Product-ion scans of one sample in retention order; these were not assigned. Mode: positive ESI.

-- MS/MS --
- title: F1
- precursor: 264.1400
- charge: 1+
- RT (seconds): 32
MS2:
(84.9595 37)
(143.0701 5)
(176.8943 9)
(184.9415 5)
(194.9043 7)
(196.0205 5)
(201.1267 11)
(202.9515 5)
(204.8880 5)
(212.9134 18)
(212.9347 17)
(222.8983 55)
(229.1221 9)
(240.9090 100)
(240.9322 10)
(246.1165 21)
(246.1510 20)
(258.9193 7)

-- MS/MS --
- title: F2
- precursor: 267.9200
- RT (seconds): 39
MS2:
(84.9597 3)
(136.0616 17)
(208.1319 6)
(226.8906 93)
(232.0969 4)
(232.1331 4)
(236.1279 5)
(244.9011 100)
(250.1056 16)
(250.1447 11)
(250.1805 4)
(262.9122 4)
(267.9167 9)

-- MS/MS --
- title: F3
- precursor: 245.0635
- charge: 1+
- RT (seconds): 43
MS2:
(80.9479 23)
(82.0139 2)
(82.9449 14)
(84.9596 4)
(86.9926 3)
(100.0242 4)
(101.0253 3)
(105.0032 3)
(110.0086 6)
(128.0190 31)
(146.0297 5)
(151.0352 2)
(179.9812 4)
(180.9596 2)
(180.9818 11)
(185.0987 3)
(186.0999 3)
(187.0570 3)
(197.9913 4)
(198.9257 47)
(198.9926 11)
(203.9980 2)
(216.9364 39)
(221.9419 47)
(221.9828 8)
(226.8907 27)
(230.9212 6)
(234.9460 2)
(239.9522 13)
(245.0629 100)

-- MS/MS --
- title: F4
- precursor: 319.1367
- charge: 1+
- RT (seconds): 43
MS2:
(80.9479 10)
(82.9449 6)
(84.9595 3)
(90.9765 6)
(159.0646 1)
(174.9753 1)
(190.9876 2)
(192.9859 11)
(204.9561 2)
(216.0017 4)
(222.8994 1)
(240.9111 3)
(244.9481 3)
(254.8515 1)
(258.9279 5)
(261.1025 1)
(261.1301 14)
(267.9637 3)
(272.8614 1)
(272.9422 5)
(275.1075 1)
(276.9375 2)
(281.9433 2)
(295.9583 2)
(319.1351 100)

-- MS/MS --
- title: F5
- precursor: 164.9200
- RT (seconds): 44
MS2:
(82.0138 2)
(83.0144 5)
(84.9596 2)
(100.0242 16)
(101.0250 33)
(105.0031 1)
(114.0398 1)
(118.0346 4)
(118.9911 1)
(119.0188 6)
(119.0357 12)
(119.0853 1)
(123.0397 1)
(124.0411 3)
(128.0192 1)
(132.9640 2)
(137.0298 1)
(137.0960 1)
(141.9695 2)
(142.0348 6)
(142.0520 1)
(164.9203 100)

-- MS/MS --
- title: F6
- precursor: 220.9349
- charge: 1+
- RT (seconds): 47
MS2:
(80.9479 5)
(82.0137 4)
(82.9448 5)
(84.9596 6)
(90.9765 100)
(100.0241 18)
(118.0347 6)
(161.0959 3)
(179.9809 42)
(197.9913 40)
(202.9964 4)

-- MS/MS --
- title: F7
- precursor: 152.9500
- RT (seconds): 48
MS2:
(84.0113 9)
(84.9597 70)
(88.9902 13)
(93.0698 3)
(95.0489 4)
(102.0218 53)
(102.9701 17)
(107.0007 30)
(107.0854 5)
(111.0439 5)
(112.0060 13)
(120.0323 15)
(120.9806 8)
(121.0162 6)
(125.0110 5)
(129.0199 3)
(130.0165 100)
(135.0438 4)
(148.0267 15)

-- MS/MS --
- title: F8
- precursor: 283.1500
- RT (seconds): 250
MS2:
(93.0697 36)
(95.0489 83)
(99.0439 59)
(105.0697 34)
(107.0853 43)
(109.0646 45)
(119.0852 38)
(123.0801 39)
(133.1007 32)
(135.0801 38)
(145.1009 44)
(147.0800 34)
(149.0959 37)
(159.0800 34)
(159.1166 53)
(161.0957 51)
(173.0958 35)
(177.0908 48)
(177.1268 33)
(187.1113 41)
(189.0906 55)
(191.1062 44)
(201.0544 35)
(201.0906 39)
(201.1269 48)
(205.0854 44)
(205.1219 53)
(219.1012 73)
(219.1370 72)
(229.1216 53)
(237.1105 39)
(247.0961 53)
(247.1324 100)
(265.1068 60)
(265.1432 81)
(283.1529 71)

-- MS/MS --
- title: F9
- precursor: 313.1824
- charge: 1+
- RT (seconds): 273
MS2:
(81.0699 22)
(89.0596 24)
(93.0697 20)
(95.0853 23)
(97.0105 21)
(99.0438 14)
(105.0697 16)
(107.0854 19)
(109.0646 16)
(109.1010 17)
(111.0261 26)
(113.0417 23)
(119.0853 19)
(120.0806 22)
(121.1010 17)
(123.1166 19)
(131.0854 22)
(133.1009 18)
(141.0365 39)
(145.1009 24)
(147.1165 14)
(157.0317 26)
(159.0472 17)
(161.0957 14)
(191.1061 15)
(203.1062 14)
(205.0492 14)
(223.0597 17)
(227.1094 16)
(231.1016 16)
(231.1373 14)
(249.1117 21)
(277.1065 15)
(277.1427 19)
(295.1743 37)
(313.1836 100)

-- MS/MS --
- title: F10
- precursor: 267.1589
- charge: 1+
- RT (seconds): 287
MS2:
(81.0700 8)
(93.0698 10)
(95.0491 9)
(99.0440 23)
(105.0698 10)
(107.0854 13)
(109.0647 15)
(114.0913 10)
(119.0854 10)
(123.0803 8)
(131.0854 9)
(131.1178 10)
(133.1009 12)
(135.0802 9)
(145.1009 12)
(147.0803 8)
(147.1166 9)
(149.0959 13)
(161.0961 13)
(167.1066 9)
(171.1166 9)
(173.0959 8)
(175.1116 10)
(189.0909 11)
(189.1270 15)
(191.1062 12)
(203.1066 16)
(203.1428 11)
(207.1008 10)
(218.1173 9)
(221.1166 14)
(231.1021 10)
(231.1375 22)
(249.1118 21)
(249.1483 25)
(267.1567 100)

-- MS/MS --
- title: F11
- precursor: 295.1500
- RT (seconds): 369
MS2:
(81.0698 36)
(93.0697 39)
(95.0490 42)
(95.0853 64)
(97.0646 34)
(99.0439 55)
(105.0697 38)
(107.0853 53)
(109.0646 49)
(111.0440 32)
(119.0853 42)
(121.1008 33)
(123.0801 46)
(125.0958 33)
(127.0751 40)
(133.1007 42)
(135.0801 47)
(137.0958 42)
(147.1164 33)
(149.0957 40)
(153.0908 37)
(157.1008 36)
(159.1165 49)
(161.0957 41)
(167.1064 33)
(171.1164 39)
(175.1113 40)
(189.1268 41)
(217.1221 50)
(231.1375 69)
(249.1479 48)
(259.1322 54)
(259.1684 48)
(277.1428 79)
(277.1790 72)
(295.1517 100)

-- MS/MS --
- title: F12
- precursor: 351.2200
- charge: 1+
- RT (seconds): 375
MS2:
(81.0699 44)
(93.0697 57)
(95.0490 40)
(95.0853 49)
(99.0438 100)
(105.0697 43)
(107.0854 72)
(109.0646 87)
(109.1011 44)
(111.0802 37)
(119.0853 57)
(121.0646 51)
(121.1010 44)
(123.0801 49)
(125.0961 39)
(131.0852 42)
(133.1009 54)
(135.0802 52)
(145.1010 59)
(147.1164 46)
(149.0960 51)
(153.0907 82)
(157.1008 39)
(159.1166 45)
(161.0958 36)
(163.1116 40)
(165.0907 52)
(171.1164 50)
(183.1012 69)
(205.1218 45)
(287.1633 49)
(315.1578 57)
(315.1950 73)
(333.1682 77)
(333.2055 58)
(351.2164 71)

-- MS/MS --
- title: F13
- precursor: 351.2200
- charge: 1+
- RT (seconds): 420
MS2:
(81.0698 45)
(93.0697 53)
(95.0490 40)
(95.0853 55)
(99.0439 46)
(101.0596 100)
(105.0698 40)
(107.0853 67)
(109.0647 40)
(109.1011 45)
(119.0853 51)
(121.1010 46)
(123.0801 42)
(125.0959 35)
(131.0853 34)
(133.1008 59)
(135.0804 36)
(137.0960 34)
(145.1009 53)
(147.1165 42)
(149.0959 44)
(159.1167 46)
(161.0958 41)
(165.0907 49)
(175.1114 36)
(177.0908 33)
(189.1269 34)
(287.1633 46)
(287.1995 40)
(297.1841 40)
(305.1736 35)
(315.1580 39)
(315.1945 71)
(333.1679 68)
(333.2054 87)
(351.2149 97)

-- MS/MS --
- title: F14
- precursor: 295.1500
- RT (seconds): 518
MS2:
(81.0699 59)
(83.0491 43)
(85.0646 33)
(93.0696 82)
(95.0853 80)
(105.0696 38)
(107.0853 75)
(109.0645 37)
(109.1010 67)
(111.0803 33)
(119.0852 48)
(121.1008 87)
(123.0800 36)
(123.1165 36)
(125.0957 32)
(131.0851 28)
(133.1009 49)
(135.0799 32)
(135.1165 39)
(137.0958 32)
(145.1009 34)
(147.1165 39)
(149.0958 41)
(151.1114 29)
(157.1008 29)
(159.1165 35)
(161.1321 38)
(172.1409 49)
(199.1474 28)
(217.1585 36)
(231.1740 45)
(241.1581 29)
(249.1847 41)
(259.1685 93)
(277.1790 100)
(277.2149 40)

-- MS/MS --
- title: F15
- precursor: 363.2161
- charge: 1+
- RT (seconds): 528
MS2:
(81.0698 74)
(85.0647 32)
(93.0696 60)
(95.0488 35)
(95.0852 100)
(105.0696 63)
(107.0853 82)
(109.0645 39)
(109.1009 80)
(111.0437 56)
(119.0852 69)
(121.0645 33)
(121.1009 74)
(123.0799 47)
(123.1164 37)
(131.0851 49)
(133.1008 70)
(135.0800 32)
(135.1163 43)
(137.0957 37)
(143.0849 33)
(145.1010 57)
(147.1165 45)
(149.0958 43)
(157.1009 43)
(159.1166 48)
(161.0954 35)
(171.1165 48)
(173.1322 34)
(189.1268 35)
(285.1841 47)
(299.1994 38)
(313.1795 35)
(327.1942 52)
(331.1889 35)
(345.2039 89)

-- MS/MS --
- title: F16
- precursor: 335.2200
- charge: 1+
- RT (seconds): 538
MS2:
(81.0698 60)
(93.0696 48)
(95.0853 72)
(105.0696 44)
(107.0852 62)
(109.0646 38)
(109.1009 64)
(119.0852 56)
(121.1009 53)
(123.0801 40)
(123.1164 36)
(125.0957 38)
(131.0851 32)
(133.1008 48)
(135.0801 36)
(135.1163 34)
(145.1008 57)
(147.1163 40)
(149.0957 35)
(152.1429 44)
(157.1010 30)
(159.1165 47)
(161.0956 35)
(171.1161 31)
(173.1319 30)
(208.1452 48)
(271.1684 37)
(271.2047 48)
(272.1747 48)
(289.2148 42)
(299.1996 68)
(300.1693 79)
(317.1731 32)
(317.2103 92)
(318.1799 44)
(335.2188 100)

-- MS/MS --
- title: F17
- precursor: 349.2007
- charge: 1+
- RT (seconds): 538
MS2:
(81.0698 75)
(93.0697 56)
(95.0853 93)
(105.0697 63)
(107.0853 71)
(109.0645 45)
(109.1010 67)
(119.0853 70)
(121.1009 64)
(123.0801 46)
(123.1167 33)
(131.0851 33)
(133.1009 71)
(135.0800 38)
(135.1167 38)
(137.0955 36)
(145.1009 63)
(147.1164 43)
(149.0959 36)
(157.1004 42)
(159.1167 58)
(161.0957 43)
(163.1115 36)
(171.1164 40)
(173.1323 35)
(185.1320 33)
(187.1476 32)
(271.1687 33)
(285.1841 83)
(303.1940 51)
(313.1784 61)
(313.2152 58)
(314.1838 64)
(331.1876 100)
(331.2267 72)
(332.1953 46)

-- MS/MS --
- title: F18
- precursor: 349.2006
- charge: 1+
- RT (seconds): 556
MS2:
(81.0698 39)
(93.0697 36)
(95.0853 66)
(105.0696 37)
(107.0853 64)
(109.0645 36)
(109.1009 48)
(119.0853 44)
(121.1008 38)
(123.0801 27)
(123.1164 25)
(125.0957 24)
(131.0851 24)
(133.1008 43)
(135.0800 32)
(135.1163 28)
(143.0853 23)
(145.1008 35)
(147.1164 33)
(149.0957 26)
(157.1008 27)
(159.1165 43)
(163.1115 24)
(171.1162 24)
(173.1321 27)
(175.1113 23)
(271.1684 28)
(285.1839 43)
(286.1885 46)
(313.1784 34)
(313.2151 36)
(314.1831 37)
(331.1871 66)
(331.2262 41)
(332.1942 50)
(349.1954 100)
